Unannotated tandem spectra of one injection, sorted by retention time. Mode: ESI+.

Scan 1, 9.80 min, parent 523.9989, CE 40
104.9923:100 175.9822:74 379.0405:69 89.1062:56

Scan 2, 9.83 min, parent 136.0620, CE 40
136.0619:100 52.0184:5 63.0168:5

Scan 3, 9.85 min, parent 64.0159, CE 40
53.9125:100 56.6315:99

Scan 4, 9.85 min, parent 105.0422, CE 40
64.0161:100 71.1451:71 73.7459:70 57.4387:62

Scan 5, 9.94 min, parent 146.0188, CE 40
104.9923:100 112.2012:9 109.6090:8 79.1800:7 81.2324:6 96.2517:6 64.5943:6 53.2941:6 105.5441:6 111.6528:6

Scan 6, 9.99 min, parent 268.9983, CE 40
104.9924:100 114.0266:1 163.1604:1 81.0127:1

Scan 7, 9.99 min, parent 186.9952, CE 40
104.9924:100 175.8369:3 70.0363:3 177.8919:3

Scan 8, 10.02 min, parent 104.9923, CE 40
64.0160:100 91.8485:88 70.1026:74 52.3424:71 63.6719:69 62.7099:65

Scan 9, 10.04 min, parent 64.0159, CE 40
53.8494:100 54.6023:96 52.6990:94 51.7868:88

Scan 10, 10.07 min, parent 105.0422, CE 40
64.0158:100 86.1331:46 87.3304:44 63.6262:42 82.6138:41 50.5458:41 68.0721:40 57.9101:37 61.6122:34

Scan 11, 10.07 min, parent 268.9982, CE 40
104.9923:100 105.9957:50 255.2566:1 85.9104:1

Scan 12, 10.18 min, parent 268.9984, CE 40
104.9923:100

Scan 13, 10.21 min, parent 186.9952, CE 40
104.9923:100 83.4322:4 146.0184:4 142.6550:4 75.9735:3 83.3037:3 63.3076:3

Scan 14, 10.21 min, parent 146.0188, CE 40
104.9924:100 84.4478:10 112.2653:7 104.8147:7 73.1484:7 108.4652:7

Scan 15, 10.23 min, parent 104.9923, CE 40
64.0157:100 101.9235:51 94.1766:47 55.6419:47 87.9075:45 61.2260:44 55.2786:43 67.2758:42 57.8055:41 65.7166:40 53.8641:36

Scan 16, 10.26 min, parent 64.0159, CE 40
50.7976:100 52.5906:88 51.3964:87 51.9440:87 54.8833:85 57.1160:85 57.6565:81 59.2900:81 53.0007:81 57.3022:80 55.1187:77 50.3486:77 54.3164:77 53.2124:77 58.5748:74 50.6729:74 52.1352:73 53.9453:70

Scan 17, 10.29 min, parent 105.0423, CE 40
91.8510:100 68.3781:88 80.9610:77 54.6858:77 66.0214:74 52.5264:68

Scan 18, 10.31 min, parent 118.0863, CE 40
72.0809:100 55.0546:10 118.0864:2

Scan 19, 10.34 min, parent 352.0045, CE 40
104.9924:100 105.9957:32 186.9957:2 187.9992:2

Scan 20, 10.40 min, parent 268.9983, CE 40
104.9924:100 161.9603:1 249.2236:1 125.0129:1

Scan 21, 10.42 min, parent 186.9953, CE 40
104.9924:100 58.9805:5 106.1223:4 83.0270:4

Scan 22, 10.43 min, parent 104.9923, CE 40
64.0158:100 79.5355:88 54.5840:70

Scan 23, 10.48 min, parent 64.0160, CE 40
56.4805:100

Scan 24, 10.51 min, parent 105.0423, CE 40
64.0161:100 91.8534:70 50.7239:64 79.4554:62 82.1619:59 71.1041:57 79.4951:56

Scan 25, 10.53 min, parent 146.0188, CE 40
104.9923:100 102.0076:8 74.8583:7 95.3983:7 101.5048:7 121.5518:7 112.7813:6 135.3395:6 80.1285:6 69.2948:6 56.7254:6 52.4553:6

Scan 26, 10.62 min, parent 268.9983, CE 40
104.9923:100 111.2046:1 75.1680:1 212.8721:1 107.7744:1 123.7277:1 109.5136:1 122.5137:1 189.5836:1 111.2967:1

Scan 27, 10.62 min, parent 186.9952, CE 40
104.9923:100 83.1588:3 65.3985:3

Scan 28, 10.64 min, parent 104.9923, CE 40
91.8521:100 72.9889:66 55.1389:66 85.0484:63 57.5287:60

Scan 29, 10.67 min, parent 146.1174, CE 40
104.9924:100 80.2304:5 56.0362:4 79.9954:4 58.7771:4 111.5746:4 56.1835:4 53.3570:3

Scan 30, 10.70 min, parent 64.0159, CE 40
51.8649:100 54.0672:96

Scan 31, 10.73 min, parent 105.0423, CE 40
64.0158:100 84.5796:60 52.7973:59 58.6600:51

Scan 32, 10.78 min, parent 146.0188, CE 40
104.9923:100 72.7614:8 96.9576:7 58.0959:7 105.1462:7 53.9564:7

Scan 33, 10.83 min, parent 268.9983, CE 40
104.9923:100

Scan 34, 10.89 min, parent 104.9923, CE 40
78.7162:100 64.0159:99 53.6338:98 62.1602:98 100.3482:98 61.7085:91 53.1569:80

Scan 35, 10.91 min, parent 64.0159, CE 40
53.7866:100

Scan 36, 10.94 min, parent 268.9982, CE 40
104.9923:100 105.9956:45 162.7187:1 128.8188:1 81.5004:1 84.7650:1 85.4034:1 66.4284:1 60.3014:1 52.2999:1 50.7432:1 57.0039:1

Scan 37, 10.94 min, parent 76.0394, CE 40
63.0748:100 64.4149:95 67.7037:91 66.1987:86

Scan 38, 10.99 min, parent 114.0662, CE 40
114.0662:100 86.0712:15

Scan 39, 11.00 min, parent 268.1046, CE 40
104.9923:100 62.9820:8 136.0619:6

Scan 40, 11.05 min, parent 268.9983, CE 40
104.9924:100 229.4273:1 140.0262:1 192.7721:1 240.6489:1 66.5600:1 175.2528:1 122.6398:1

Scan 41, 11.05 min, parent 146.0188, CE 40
104.9923:100 70.8185:8 94.9730:8

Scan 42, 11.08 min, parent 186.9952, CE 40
104.9923:100 91.8516:7 97.5492:4 86.0097:4 65.6930:4 115.7557:4 57.2300:4 115.5217:4 54.2920:4 74.7092:4 73.8680:3 63.0451:3 56.6376:3

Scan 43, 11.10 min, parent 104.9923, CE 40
64.0159:100 67.4191:72 59.4430:63

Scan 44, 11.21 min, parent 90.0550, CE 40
72.0808:100 90.0551:36 80.7202:9 76.3265:8 59.5084:8 51.6518:7

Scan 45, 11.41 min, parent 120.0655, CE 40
74.0600:100 56.0497:45 102.0549:25

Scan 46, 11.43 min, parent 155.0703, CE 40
114.0663:100 127.0752:58 121.8110:29 82.1731:26 69.3412:25 57.8075:24 56.7635:24 59.6643:22 53.4456:22

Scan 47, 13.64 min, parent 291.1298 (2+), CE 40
70.0653:100 116.0705:83 176.0667:41 115.0868:38 88.0396:32 125.0711:28 159.0766:25 514.7133:21 158.0561:21 82.2408:19 158.0930:19 99.0177:18 286.9112:17 249.3057:16 186.9168:16 85.2122:16 221.1228:16 96.9955:16

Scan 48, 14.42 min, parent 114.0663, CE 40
114.0663:100 86.0713:17

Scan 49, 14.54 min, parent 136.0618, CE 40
136.0618:100 91.0538:2

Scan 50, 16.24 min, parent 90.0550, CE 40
72.0808:100 90.0550:30

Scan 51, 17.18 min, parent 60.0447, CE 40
57.5316:100 55.5794:95 52.1800:93 57.9864:92 57.1889:92 52.4931:90 54.2202:86

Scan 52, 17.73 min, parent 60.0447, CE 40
54.5650:100 57.4870:80

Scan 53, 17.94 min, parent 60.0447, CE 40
55.0665:100 55.0013:97 53.3412:94

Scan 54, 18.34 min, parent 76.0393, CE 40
58.0654:100 74.2379:10 59.7287:10 53.0318:9

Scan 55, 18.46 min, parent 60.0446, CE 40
56.2142:100 53.8064:98 52.5206:89

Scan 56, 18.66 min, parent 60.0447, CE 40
55.5329:100 55.6104:94 55.6374:92

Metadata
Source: Mus musculus
MS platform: Thermo Q Exactive Plus Orbitrap
Preparation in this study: BMDMs extracted with cold 80:20 methanol/water; HILIC XBridge Amide column, pH 9 ammonium acetate/hydroxide and acetonitrile gradient; Q Exactive, positive/negative polarity switching, data-dependent MS2.
Sample: material: bone marrow-derived macrophages; genotype: ApoE knockout; treatment: untreated; chromatography: HILIC; XBridge Amide (100 x 4.6mm, 3.5um)
Project: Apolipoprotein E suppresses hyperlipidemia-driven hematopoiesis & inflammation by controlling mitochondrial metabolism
